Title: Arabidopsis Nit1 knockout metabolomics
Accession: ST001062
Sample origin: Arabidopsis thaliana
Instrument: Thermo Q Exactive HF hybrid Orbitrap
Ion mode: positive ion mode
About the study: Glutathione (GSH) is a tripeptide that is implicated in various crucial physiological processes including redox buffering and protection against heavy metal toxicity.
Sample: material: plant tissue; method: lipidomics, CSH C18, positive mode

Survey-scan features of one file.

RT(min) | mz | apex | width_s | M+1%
11.21 | 233.1125 | 6.7e5 | 23 | -
11.22 | 131.1625 | 2.7e6 | 6 | -
11.22 | 187.0578 | 8.9e5 | 214 | -
11.25 | 214.1453 | 4.1e5 | 19 | -
11.26 | 279.1739 | 4.8e5 | 30 | -
11.26 | 218.9201 | 4.1e5 | 56 | -
11.28 | 727.6376 | 2.7e6 | 5 | 57
11.29 | 722.6822 | 3.2e6 | 4 | 54
11.29 | 151.0277 | 3.3e5 | 43 | -
11.29 | 1007.8977 | 3.0e5 | 4 | -
11.31 | 1006.8961 | 4.2e5 | 3 | -
11.31 | 130.1614 | 5.4e5 | 13 | -
11.33 | 163.1331 | 1.8e6 | 7 | -
11.35 | 217.9701 | 2.8e5 | 7 | -
11.35 | 369.3523 | 2.7e5 | 6 | -
11.36 | 149.0168 | 3.2e5 | 8 | -
11.37 | 858.8072 | 5.6e5 | 4 | 60
11.37 | 135.0839 | 3.3e5 | 8 | -
11.38 | 863.7621 | 2.8e5 | 3 | 30
11.38 | 206.8942 | 2.8e5 | 38 | -
11.39 | 149.0175 | 5.5e5 | 6 | -
11.39 | 163.1330 | 1.8e6 | 9 | -
11.39 | 214.0319 | 4.0e5 | 19 | -
11.40 | 323.1970 | 6.1e5 | 66 | -
11.40 | 149.0303 | 3.1e5 | 8 | -
11.41 | 303.1473 | 3.6e5 | 18 | -
11.41 | 910.8387 | 4.3e5 | 3 | 82
11.41 | 338.3421 | 4.3e5 | 46 | -
11.41 | 429.2405 | 2.9e5 | 3 | -
11.42 | 216.9230 | 1.1e6 | 138 | -
11.42 | 279.1775 | 5.4e5 | 161 | -
11.42 | 213.2333 | 2.7e5 | 4 | -
11.43 | 545.5089 | 7.6e5 | 5 | -
11.43 | 214.0351 | 3.4e5 | 5 | -
11.43 | 846.8070 | 6.1e5 | 4 | 65
11.43 | 851.7626 | 4.6e5 | 3 | 75
11.43 | 214.0708 | 4.0e5 | 10 | -
11.44 | 129.1024 | 5.6e5 | 40 | -
11.46 | 135.0839 | 2.7e5 | 7 | -
11.48 | 976.8854 | 4.8e5 | 4 | 63
11.49 | 691.4190 | 3.2e5 | 3 | 43
11.51 | 880.8329 | 2.7e5 | 5 | 70
11.51 | 213.2317 | 2.7e5 | 3 | -
11.52 | 130.1615 | 5.2e5 | 4 | -
11.52 | 142.9966 | 2.8e5 | 4 | -
11.53 | 367.2678 | 9.3e5 | 87 | -
11.53 | 380.2799 | 8.2e5 | 96 | -
11.53 | 546.5121 | 3.5e5 | 4 | -
11.53 | 851.7635 | 3.3e5 | 1 | -
11.53 | 211.1938 | 3.1e5 | 19 | -
11.56 | 545.5090 | 7.2e5 | 4 | -
11.57 | 209.0811 | 1.7e6 | 2 | 12
11.57 | 191.0706 | 1.3e6 | 3 | -
11.57 | 167.0341 | 6.2e5 | 6 | -
11.57 | 265.1440 | 3.7e5 | 4 | -
11.59 | 135.0840 | 3.4e5 | 6 | -
11.60 | 352.2488 | 5.6e5 | 41 | -
11.60 | 217.9667 | 3.2e5 | 4 | -
11.60 | 1058.9990 | 4.6e5 | 2 | 83
11.60 | 429.2413 | 2.9e5 | 1 | -
11.61 | 214.1482 | 4.0e5 | 9 | -
11.63 | 214.1021 | 1.5e6 | 23 | -
11.63 | 214.0343 | 4.1e5 | 4 | -
11.63 | 283.2748 | 3.3e5 | 24 | -
11.64 | 479.3933 | 7.6e5 | 36 | -
11.65 | 447.3476 | 5.8e5 | 8 | -
11.65 | 226.2170 | 3.7e5 | 2 | -
11.66 | 313.2892 | 1.2e6 | 4 | -
11.66 | 360.8357 | 8.8e5 | 3 | -
11.66 | 378.1736 | 8.7e5 | 3 | -
11.66 | 162.1360 | 7.7e5 | 3 | -
11.66 | 179.1797 | 6.3e5 | 4 | -
11.66 | 193.1955 | 6.2e5 | 5 | -
11.66 | 387.3822 | 6.1e5 | 4 | -
11.66 | 299.2737 | 5.7e5 | 3 | -
11.66 | 241.1954 | 5.1e5 | 3 | -
11.66 | 175.1483 | 3.4e6 | 4 | 16
11.66 | 707.6722 | 2.6e6 | 3 | -
11.66 | 725.6254 | 1.1e6 | 4 | -
11.66 | 163.1483 | 6.8e5 | 4 | -
11.66 | 165.1640 | 5.2e5 | 2 | -
11.67 | 205.1954 | 1.1e6 | 3 | -
11.67 | 145.1015 | 6.1e5 | 3 | -
11.67 | 214.1464 | 3.2e5 | 8 | -
11.68 | 181.1710 | 3.4e6 | 4 | 12
11.68 | 135.1170 | 3.0e6 | 4 | 7
11.68 | 257.2266 | 2.7e6 | 4 | 23
11.68 | 189.1640 | 2.3e6 | 3 | -
11.68 | 181.1761 | 2.2e6 | 4 | 14
11.68 | 203.1796 | 2.0e6 | 4 | 11
11.68 | 219.2110 | 2.0e6 | 4 | -
11.68 | 259.2423 | 2.0e6 | 4 | 12
11.68 | 287.2736 | 1.8e6 | 4 | 14
11.68 | 233.2267 | 1.7e6 | 3 | -
11.68 | 181.4217 | 1.7e6 | 5 | -
11.68 | 386.3781 | 1.6e6 | 3 | -
11.68 | 229.1954 | 1.5e6 | 5 | 13
11.68 | 728.7114 | 1.4e6 | 4 | -
11.68 | 215.1797 | 1.3e6 | 3 | -
11.68 | 273.2580 | 1.3e6 | 3 | -
